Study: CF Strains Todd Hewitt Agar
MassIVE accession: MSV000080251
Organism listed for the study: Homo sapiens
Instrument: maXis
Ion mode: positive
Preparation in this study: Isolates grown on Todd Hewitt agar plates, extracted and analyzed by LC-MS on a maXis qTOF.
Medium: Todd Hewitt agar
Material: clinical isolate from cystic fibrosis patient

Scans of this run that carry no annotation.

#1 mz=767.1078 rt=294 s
344.178:100 228.131:46 245.113:35 231.169:31 446.210:18 453.284:17 583.315:17 244.165:17 143.066:17 687.694:17 159.085:16 454.233:16 468.279:16 230.157:16 439.250:16 721.398:16 261.089:15 211.151:15 128.109:15 327.176:15 405.215:15 215.135:14 371.216:14 397.174:14 597.267:14 673.319:14 765.387:14 263.132:14

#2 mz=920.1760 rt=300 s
344.177:100 245.117:77 214.122:74 227.099:72 586.203:67 790.141:60 583.355:60 265.151:59 752.131:56 345.183:52 459.280:52 230.117:51 343.184:51 593.241:51 882.533:50 646.297:48 353.217:46 356.154:46 430.185:46 435.997:46 516.807:46 916.510:46 601.329:45 789.773:45 915.776:45 759.860:44 417.214:43 499.244:43

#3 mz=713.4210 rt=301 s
473.274:100 474.276:23 183.147:18 229.151:16 473.346:15 142.065:14 215.139:14 219.142:13 243.144:13 448.261:13 455.298:13 609.842:13 147.072:13 221.139:13 275.123:13 326.208:13 527.313:13 266.104:13 503.753:12 129.121:12 199.122:12 273.135:12 124.098:12 571.809:11 684.428:11 386.201:11 554.339:11 695.357:11

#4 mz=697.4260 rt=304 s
473.274:100 474.271:34 197.169:29 229.149:23 357.958:19 475.293:19 130.070:18 314.181:18 584.323:18 528.323:17 234.134:17 491.788:17 140.072:17 339.245:16 473.161:16 55.984:16 332.183:16 550.659:16 98.097:16 298.940:16 193.118:15 223.124:15 489.322:15 379.144:15 298.170:15 136.075:14 687.292:14 611.317:14

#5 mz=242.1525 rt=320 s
159.067:100 184.073:68 183.067:47 172.074:41 198.091:24 130.063:23 158.059:20 160.070:16 199.094:16 145.061:14 186.090:13 242.153:13 168.077:12 120.078:11 116.930:11 185.075:10 59.934:10 146.066:10 160.175:10 162.055:9 154.945:9 177.041:9 106.064:9 161.077:9 169.083:9 182.070:9 86.890:9 150.038:9

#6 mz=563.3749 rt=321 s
563.375:100 332.135:18 178.068:14 195.145:14 105.069:13 372.254:13 156.097:13 188.065:13 196.079:13 215.135:13 157.097:13 330.742:12 207.870:12 302.110:12 136.075:12 473.187:11 149.080:11 233.107:11 414.032:11 300.905:11 171.020:11 268.122:11 286.142:11 322.947:11 452.725:11 299.304:10 399.920:10 102.055:10

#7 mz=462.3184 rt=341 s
248.164:100 202.161:82 249.166:27 337.249:14 121.085:13 149.065:12 133.061:12 255.034:12 120.079:12 279.004:12 131.010:12 167.981:12 319.100:11 113.122:11 266.173:11 286.899:11 198.136:11 203.164:11 281.000:10 406.303:10 257.973:10 387.204:10 233.216:9 242.911:9 103.056:9 157.010:9 131.056:9 297.981:9

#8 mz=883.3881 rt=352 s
453.188:100 454.195:25 488.168:14 772.237:12 453.262:11 310.135:10 610.336:10 147.845:10 455.191:10 213.126:10 646.820:10 558.912:9 136.080:9 227.176:9 669.318:9 102.090:9 235.039:9 339.173:8 450.944:8 751.970:8 360.200:8 737.243:8 140.068:8 429.202:8 487.408:8 543.330:8 270.128:7 603.196:7

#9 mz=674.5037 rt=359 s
359.216:100 341.207:82 360.216:26 342.206:17 317.210:15 371.215:15 217.134:13 436.159:13 234.189:13 338.244:13 277.207:13 107.084:13 259.069:13 570.266:12 337.190:12 393.210:12 349.136:12 157.117:12 375.179:12 619.464:11 518.241:10 351.081:10 373.010:10 414.239:10 503.321:10 231.159:10 505.263:10 291.242:10

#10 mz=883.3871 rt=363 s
453.187:100 454.192:46 454.232:20 368.979:17 102.067:17 261.150:15 176.065:14 553.089:14 551.323:14 151.021:13 217.158:12 817.374:12 511.912:12 217.114:12 320.142:12 339.011:11 264.172:11 342.174:11 760.113:11 173.017:11 319.371:11 423.970:11 193.190:10 616.178:10 695.971:10 708.334:10 841.748:10 583.209:10

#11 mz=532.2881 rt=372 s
437.193:100 438.194:40 439.198:20 119.088:13 164.032:5 372.224:5 364.775:5 347.997:5 524.069:5 149.022:4 233.086:4 299.088:4 316.896:4 118.087:4 136.073:4 247.091:4 279.012:4 323.083:4 395.936:4 439.159:4 455.221:4 303.119:4 329.988:4 430.825:4 292.221:4 312.991:4 459.012:4 262.092:4

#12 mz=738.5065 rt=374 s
738.504:100 565.515:47 437.192:45 465.303:33 224.988:32 369.002:27 559.217:26 90.059:26 240.846:26 324.160:26 661.083:25 363.182:24 634.977:24 602.316:24 438.198:24 563.451:24 681.364:23 243.048:23 569.996:23 151.008:22 517.903:22 246.972:22 341.137:21 405.963:21 485.128:21 134.999:21 364.992:21 539.799:21

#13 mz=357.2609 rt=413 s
357.259:100 112.989:12 296.302:12 189.177:12 109.062:12 180.154:12 136.117:10 166.940:9 193.076:9 247.128:9 115.044:9 145.049:9 201.083:8 312.291:7 340.227:6 298.215:6 355.330:5 137.998:5

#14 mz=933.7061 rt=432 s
635.455:100 355.214:34 636.456:32 617.446:26 337.202:18 343.218:10 637.454:10 356.218:9 618.449:8 599.432:8 338.207:5 373.225:5 639.444:5 319.196:5 600.439:4 638.465:3 374.229:3

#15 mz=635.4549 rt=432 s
337.204:100 355.215:53 319.194:33 338.209:26 339.203:14 356.217:11 320.192:9 338.274:9 373.225:8 337.095:7 307.796:7 321.231:7 355.281:7 343.217:6 148.186:6 141.022:6 137.093:6 338.109:6 305.172:6 327.209:6 335.142:5 336.226:5 136.988:5 335.250:5 80.018:5 215.086:5 335.168:5 348.194:5

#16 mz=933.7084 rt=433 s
635.456:100 355.217:54 617.441:38 337.204:34 636.460:33 356.212:21 319.191:16 599.440:16 343.223:14 374.225:11 355.274:10 637.460:10 338.202:10 618.445:10 619.444:9 600.436:8 344.229:8 373.223:8 319.222:8 467.205:8 269.100:7 617.526:7 486.289:7 338.265:7 345.965:7 657.445:7 191.076:7 339.185:7

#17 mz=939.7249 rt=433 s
343.220:100 641.465:35 344.222:34 321.240:16 343.131:15 291.226:11 343.303:11 637.461:11 619.455:10 305.746:10 341.200:10 636.445:10 227.107:9 601.439:9 296.334:9 425.277:9 642.475:9 643.462:9 371.151:9 367.217:8 149.012:8 635.453:8 246.257:8 589.250:8 642.277:8 213.120:7 233.834:7 355.219:7

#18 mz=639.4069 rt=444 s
639.407:100 341.204:89 301.137:30 343.204:25 252.261:24 346.982:22 342.211:22 406.984:21 319.226:20 552.224:20 363.264:20 523.122:20 595.335:20 151.006:18 275.117:18 283.241:18 195.918:18 84.082:18 242.280:18 574.189:17 140.958:17 241.143:17 359.279:16 169.019:16 140.069:15 404.090:15 360.308:15 374.129:15

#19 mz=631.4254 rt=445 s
371.209:100 353.199:85 335.194:77 337.105:44 631.428:43 319.223:39 336.202:20 372.216:20 354.200:19 339.176:16 335.248:12 395.240:12 336.406:11 443.263:11 177.128:10 335.130:10 261.249:10 334.176:10 171.134:9 560.190:9 320.230:9 181.007:9 320.017:8 334.113:8 64.043:8 195.131:8 131.122:8 543.292:8

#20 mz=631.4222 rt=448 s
371.209:100 353.197:74 337.100:36 335.188:33 319.223:30 631.418:19 372.208:18 354.202:15 337.235:13 337.200:12 502.250:10 338.134:10 275.017:10 331.154:10 539.599:9 562.676:9 362.034:9 364.964:9 247.159:9 320.225:9 623.382:9 177.104:9 338.109:8 338.023:8 336.810:8 354.251:8 307.883:7 334.120:7

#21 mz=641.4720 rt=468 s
343.223:100 344.226:24 137.105:14 212.784:12 352.089:12 639.424:12 639.489:10 142.984:10 321.235:10 223.149:9 489.240:9 166.088:9 465.265:9 496.159:9 284.270:9 490.234:9 176.067:8 296.323:8 267.274:8 345.246:8 378.197:8 468.805:8 375.091:8 639.590:8 361.276:7 581.416:7 602.386:7 345.197:7

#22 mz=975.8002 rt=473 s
313.357:100 296.328:16 176.063:13 356.117:13 748.847:12 313.123:12 689.086:12 248.790:11 162.855:10 500.506:10 902.272:10 764.987:10 953.981:10 167.160:9 543.124:9 312.361:9 839.752:9 653.046:9 915.204:9 309.161:9 132.061:8 790.359:8 332.143:8 467.216:8 768.895:8 475.191:8 661.481:8 669.203:8

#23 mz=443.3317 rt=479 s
443.332:100 118.098:18 211.035:15 345.192:15 168.977:14 202.967:14 102.087:14 269.990:12 185.116:12 226.230:12 247.240:12 399.221:11 427.205:11 327.162:11 358.214:11 385.269:11 149.014:11 156.088:11 353.160:10 341.328:10 399.293:10 381.253:9 224.838:9 417.365:9 168.066:8 381.128:8 132.105:7 250.917:7

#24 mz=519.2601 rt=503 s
519.259:100 364.176:17 163.870:8 95.080:8 509.021:8 426.107:8 419.245:7 436.311:7 135.127:7 196.025:7 282.266:7 243.006:7 459.943:7 363.169:7 197.042:6 516.218:6 164.933:6 165.168:6 166.086:6 175.034:6 152.930:6 242.281:6 439.427:6 378.333:5 233.151:5 405.319:5 133.085:5 363.233:5

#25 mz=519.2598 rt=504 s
519.259:100 307.112:10 226.167:8 252.047:8 251.091:8 120.081:8 363.162:7 475.291:7 406.123:7 345.196:6 396.122:6 363.224:6 151.111:6 234.847:6 251.056:6 121.094:6 103.021:6 301.150:6 352.801:6 419.239:6 419.430:6 517.331:5 92.904:5 364.187:5 462.396:5 503.397:5 516.244:5 445.245:5

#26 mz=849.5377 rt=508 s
519.264:100 520.261:20 537.466:10 519.334:10 383.839:9 481.283:9 719.303:9 149.107:8 183.096:8 361.295:8 846.572:8 444.089:8 416.359:8 546.183:8 206.032:8 651.261:7 373.376:7 339.290:7 355.267:7 378.317:7 449.345:7 518.908:7 245.192:7 314.360:7 344.015:7 375.276:7 397.132:7 515.486:7

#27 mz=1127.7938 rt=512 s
465.352:100 466.358:51 468.437:16 467.355:10 467.742:8 220.871:7 461.960:7 575.539:7 446.068:6 353.270:6 176.058:6 209.085:6 468.361:6 469.381:6 407.354:6 399.095:5 472.150:5 795.130:5 281.818:5 311.277:5 466.872:5 589.250:5 607.475:5 794.435:5 229.061:4 299.122:4 313.356:4 465.416:4

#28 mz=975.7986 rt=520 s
313.357:100 314.362:36 685.436:12 313.208:9 482.225:8 313.282:8 220.162:7 313.033:6 662.479:6 314.261:6 552.542:6 481.247:6 348.131:6 431.940:5 200.863:5 778.507:5 465.273:5 638.297:5 226.948:5 315.360:5 755.533:5 286.953:5 579.154:5 312.189:5 584.919:5 618.811:5 296.328:5 397.080:5

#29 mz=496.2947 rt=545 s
496.292:100 381.309:17 368.349:13 341.203:13 242.286:12 257.054:12 441.206:12 407.185:12 427.144:12 214.221:11 169.045:11 112.070:11 117.089:11 255.050:11 317.172:11 493.412:11 118.070:11 309.116:11 394.106:10 494.434:10 269.905:10 355.124:10 158.128:10 353.221:10 185.076:9 313.215:9 140.067:9 357.143:9

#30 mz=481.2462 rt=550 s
481.247:100 176.062:20 332.259:14 158.021:13 399.289:13 184.891:12 151.144:12 383.796:11 272.272:11 191.145:11 223.089:11 391.211:11 438.368:11 209.873:11 479.296:10 193.190:10 340.327:10 153.139:10 440.326:10 106.965:10 279.035:10 157.115:9 199.123:9 256.252:9 243.135:9 435.301:9 78.074:9 164.098:9

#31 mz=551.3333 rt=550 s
551.333:100 298.339:16 243.138:16 244.255:14 491.348:13 377.207:12 549.463:12 226.107:11 461.148:11 345.174:10 549.421:10 305.287:10 253.146:10 162.906:9 274.118:9 251.138:9 135.085:9 321.160:9 378.316:9 397.302:9 351.179:9 183.024:8 445.350:8 253.108:8 196.091:8 339.323:8 535.370:8 271.269:8

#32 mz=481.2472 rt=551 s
481.247:100 275.082:15 255.234:14 425.191:12 152.031:8 191.970:8 266.205:8 172.910:8 133.082:8 426.186:8 411.029:8 184.889:7 233.095:7 479.309:7 300.806:7 479.236:7 153.972:7 348.135:6 479.432:6 111.079:6 238.750:6 192.177:6 432.419:6 269.175:6 340.319:6 131.991:5 291.850:5 479.675:5

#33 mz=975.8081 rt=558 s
313.357:100 314.360:24 296.328:22 314.206:21 297.330:19 111.127:13 87.046:11 316.224:9 485.326:9 315.825:9 313.188:8 194.968:8 344.764:8 91.056:8 904.779:8 572.848:8 519.293:7 186.923:7 504.724:7 520.658:7 175.037:7 309.124:7 115.035:7 375.292:7 315.362:7 971.571:7 634.137:7 695.480:7

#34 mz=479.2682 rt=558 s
479.270:100 140.070:12 245.126:11 295.910:10 250.109:9 263.198:9 108.078:9 227.161:9 283.275:9 460.411:8 459.307:8 255.279:8 476.329:8 419.492:7 477.349:7 377.262:7 184.976:7 408.370:7 229.110:6 365.897:6 439.222:6 313.206:6 396.376:6 285.807:6 403.197:6 417.313:6 318.324:5 435.315:5

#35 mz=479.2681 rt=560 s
479.267:100 254.143:11 209.079:10 329.190:10 184.889:9 209.027:9 123.112:9 260.258:8 477.266:8 417.398:8 296.327:7 162.050:7 439.310:7 148.985:7 163.905:7 284.809:6 251.091:6 279.158:6 476.412:6 380.283:6 462.400:6 453.188:6 465.526:6 445.409:6 253.098:5 343.120:5 382.356:5 437.286:5

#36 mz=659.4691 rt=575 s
495.266:100 551.328:93 439.199:46 607.391:40 659.468:28 376.355:16 246.114:16 489.472:15 546.358:14 551.473:14 468.206:14 481.208:14 177.107:14 503.144:14 199.173:14 495.162:13 539.301:13 404.019:13 323.809:12 657.436:12 266.825:12 203.066:12 483.365:12 335.245:11 133.082:11 279.148:11 357.191:11 378.355:11

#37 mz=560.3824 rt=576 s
403.200:100 347.137:64 459.261:45 515.327:33 404.206:30 516.323:17 291.075:14 405.199:13 404.255:12 348.140:11 557.433:11 360.104:11 172.962:11 297.748:10 518.286:10 335.120:10 261.188:10 530.848:10 171.103:9 293.098:9 305.672:9 95.087:9 200.069:9 247.162:9 296.015:9 242.856:9 283.733:9 108.995:8

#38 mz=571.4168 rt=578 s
571.415:100 569.568:12 210.115:11 199.123:11 502.911:11 358.199:10 191.027:10 569.340:9 154.080:9 188.101:8 311.287:8 341.343:8 569.395:8 233.126:8 283.184:8 482.150:8 569.462:8 327.245:8 492.084:8 255.161:7 282.292:7 568.848:7 569.278:7 515.337:7 261.169:7 402.043:7 288.191:7 557.300:7

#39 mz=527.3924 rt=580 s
527.396:100 283.263:20 372.739:12 460.309:11 213.123:11 165.137:11 184.884:11 432.470:10 123.113:10 363.331:9 313.202:9 372.125:9 217.194:9 225.979:9 311.288:9 369.091:9 234.123:9 300.355:9 352.660:8 416.266:8 101.078:8 109.104:8 312.295:8 435.282:8 471.392:8 349.268:8 358.147:8 525.619:8

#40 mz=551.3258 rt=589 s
551.323:100 413.268:14 381.286:10 166.088:10 506.513:9 549.333:9 268.288:8 317.147:8 500.143:8 241.782:8 305.124:7 250.222:7 274.754:7 98.104:7 525.832:7 107.088:7 268.816:7 313.328:7 517.433:7 133.085:7 109.099:7 157.088:7 385.063:7 236.972:6 455.433:6 326.268:6 149.131:6 319.126:6

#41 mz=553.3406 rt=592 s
550.625:100 551.628:62 553.342:45 551.327:32 413.269:18 184.884:15 342.211:12 299.359:11 86.099:11 155.002:10 120.076:10 546.787:9 199.140:9 236.935:9 329.240:9 518.342:9 551.203:9 145.901:8 239.999:8 417.292:8 335.343:8 361.186:8 550.396:8 550.718:8 134.077:8 505.912:8 341.321:8 511.305:8

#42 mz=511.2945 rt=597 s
511.291:100 184.903:18 508.580:17 133.087:15 254.243:14 450.292:14 223.089:14 447.319:14 371.154:13 167.029:13 285.094:13 285.124:13 473.269:13 343.137:13 282.278:12 283.264:12 495.082:12 506.484:12 508.287:12 149.133:12 239.146:11 256.262:11 283.080:11 372.147:11 467.199:11 342.335:11 468.356:11 470.363:11

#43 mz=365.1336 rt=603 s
164.917:100 81.095:74 196.057:73 184.187:72 183.182:67 123.117:65 184.160:65 153.092:58 167.984:56 105.075:53 181.119:53 184.884:53 124.109:51 349.318:44 120.061:42

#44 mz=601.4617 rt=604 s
601.463:100 471.312:9 599.546:9 431.274:8 437.244:7 375.206:7 133.962:7 325.326:7 344.306:7 52.968:7 90.973:7 259.123:7 133.084:7 182.964:6 247.087:6 189.078:6 226.804:6 298.276:6 343.134:6 557.356:6 598.890:6 141.071:6 433.254:6 438.321:6 485.298:6 489.353:6 598.431:6 548.782:6

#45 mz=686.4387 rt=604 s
686.437:100 683.424:66 199.128:47 87.045:35 203.126:32 186.116:31 374.240:31 226.921:30 547.477:30 140.861:30 229.148:29 668.533:29 683.612:29 221.163:28 274.187:28 459.275:28 565.500:28 389.349:27 506.318:27 510.316:27 524.842:27 287.684:27 171.093:27 448.287:27 391.954:26 528.368:26 125.132:26 243.851:26

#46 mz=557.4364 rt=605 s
557.434:100 555.449:8 258.145:7 176.061:7 363.182:7 175.097:7 387.128:7 523.363:6 357.145:6 431.774:6 473.265:6 133.091:6 170.111:6 269.314:6 528.336:6 313.194:6 327.201:6 513.355:6 499.235:6 500.702:5 202.070:5 466.886:5 391.356:5 352.790:5 387.175:5 502.527:5 205.162:5 205.079:5

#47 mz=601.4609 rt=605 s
601.465:100 308.295:28 598.895:20 325.325:17 254.133:15 184.889:15 186.121:13 224.144:13 137.137:12 599.908:12 594.913:12 528.186:11 220.171:11 358.379:11 352.256:11 438.879:11 184.981:10 289.166:10 327.198:10 371.162:10 115.076:10 365.227:10 469.807:10 231.021:10 391.808:10 483.880:10 487.312:10 597.777:10

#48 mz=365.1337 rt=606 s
183.185:100 165.980:91 346.108:68 269.236:67 184.894:63 140.071:59 152.107:58 204.892:56 184.198:55 202.079:53 349.322:50 251.034:49 225.103:45 275.288:42 347.174:40

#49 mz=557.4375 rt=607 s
557.440:100 457.287:16 199.131:9 463.744:9 513.346:8 543.554:8 515.320:8 259.175:7 219.081:7 107.082:7 119.046:7 342.910:7 351.854:6 296.159:6 555.415:6 555.702:6 177.131:6 363.177:6 190.975:6 228.226:6 223.095:6 430.170:6 493.797:6 326.300:5 371.144:5 221.088:5 458.294:5 492.159:5

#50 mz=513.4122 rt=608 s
513.412:100 256.264:12 371.156:8 411.268:8 284.267:7 283.260:7 233.190:6 282.192:6 269.815:5 133.087:5 401.222:5 133.119:5 484.810:5 123.080:5 132.989:5 300.300:5 473.275:5 486.040:5 258.159:5 381.801:5 362.244:5 298.199:5 118.083:5 198.115:5 206.969:5 511.360:5 257.265:4 511.391:4

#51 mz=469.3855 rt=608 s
469.390:100 86.101:9 157.113:8 176.061:8 327.170:8 172.999:7 109.102:7 466.525:7 160.964:7 252.085:6 371.351:6 378.128:6 427.253:6 175.113:6 385.180:6 429.288:6 372.164:6 466.360:5 440.948:5 442.708:5 467.343:5 225.012:5 254.251:5 256.240:5 466.398:5 284.273:5 355.230:5 261.122:5
